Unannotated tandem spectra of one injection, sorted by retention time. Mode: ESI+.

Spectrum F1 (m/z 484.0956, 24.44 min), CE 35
(336.0298,41)
(354.1079,999)
(355.1577,318)
(466.2033,87)

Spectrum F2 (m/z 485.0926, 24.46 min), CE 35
(337.2136,43)
(354.2718,139)
(355.1536,999)
(467.3152,76)

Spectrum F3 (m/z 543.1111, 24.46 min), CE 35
(233.1639,71)
(309.0912,116)
(319.1968,62)
(336.3669,175)
(337.1011,999)
(412.1585,125)
(413.1157,722)
(525.3430,115)

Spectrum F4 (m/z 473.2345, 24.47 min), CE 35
(133.0721,369)
(145.0620,21)
(169.1434,21)
(175.0936,122)
(205.1788,71)
(221.0670,40)
(258.8474,288)
(265.1995,999)
(291.1389,35)
(294.2798,21)
(295.0796,359)
(311.0945,49)
(319.0363,29)
(324.0803,27)
(328.1294,24)
(339.0648,35)
(341.2623,83)
(353.2203,27)
(354.2100,36)
(369.3456,34)
(372.3206,34)
(379.3665,76)
(381.2487,50)
(383.1715,42)
(391.1460,28)
(396.4494,21)
(397.2241,92)
(413.2912,26)
(425.4041,30)
(427.1139,115)
(429.1338,29)
(443.1074,105)
(450.9494,24)
(455.2327,141)
(459.0757,23)
(464.9277,36)

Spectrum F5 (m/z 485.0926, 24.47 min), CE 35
(337.1273,28)
(355.1691,999)
(356.0966,153)
(467.2090,73)

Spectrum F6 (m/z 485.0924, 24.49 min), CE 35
(337.1765,42)
(354.3347,158)
(355.1385,999)
(467.3269,74)

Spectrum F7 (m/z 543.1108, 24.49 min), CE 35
(233.0478,78)
(309.1683,111)
(319.1568,55)
(336.1779,139)
(337.1149,999)
(412.3130,185)
(413.1302,676)
(525.3420,121)

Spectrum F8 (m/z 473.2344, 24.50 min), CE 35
(133.1353,135)
(145.1384,23)
(175.0838,135)
(208.9967,74)
(221.0436,24)
(238.2986,21)
(265.2368,999)
(291.2665,52)
(294.9813,279)
(317.0798,33)
(322.9335,46)
(340.9448,163)
(343.1284,27)
(351.3526,26)
(375.0316,23)
(391.0560,37)
(393.1077,21)
(397.0797,43)
(400.3606,23)
(425.0710,36)
(427.2910,37)
(437.3541,101)
(449.5251,36)
(455.1613,151)

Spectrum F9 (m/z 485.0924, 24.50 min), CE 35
(337.0849,28)
(355.1187,999)
(356.1450,188)
(467.2320,77)

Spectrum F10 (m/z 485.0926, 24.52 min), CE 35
(337.0609,46)
(354.3147,141)
(355.1487,999)
(467.2377,66)

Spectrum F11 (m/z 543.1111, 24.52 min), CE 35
(233.1604,62)
(309.1685,106)
(319.1301,69)
(336.3576,201)
(337.0962,999)
(412.2762,174)
(413.1323,710)
(524.3563,21)
(525.3333,111)

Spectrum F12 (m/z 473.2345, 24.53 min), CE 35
(133.0761,335)
(175.0636,136)
(177.0759,29)
(205.1626,29)
(208.9869,55)
(219.9948,25)
(223.0064,37)
(229.2178,42)
(241.2739,22)
(251.1350,32)
(257.9622,88)
(258.9165,340)
(265.2502,999)
(267.0793,26)
(276.9205,46)
(295.0027,416)
(299.2890,30)
(307.2000,23)
(311.3076,42)
(325.3564,26)
(340.3091,44)
(340.9863,212)
(369.2435,23)
(379.9919,27)
(397.2209,21)
(398.1463,21)
(410.4381,22)
(413.9690,58)
(424.4820,20)
(426.5186,29)
(427.2751,113)
(437.2882,42)
(443.2925,24)
(454.2222,24)
(455.1648,143)
(460.6557,92)

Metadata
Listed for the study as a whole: Petroselinum crispum, blank sample
MS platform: LTQ-FT (Thermo Fisher Scientific)
Sample: treatment: cultivation shelf grown, 15N labeled; cultivar: Paramount; organism: Petroselinum crispum; tissue: root
Title: LC-MS analysis of parsley
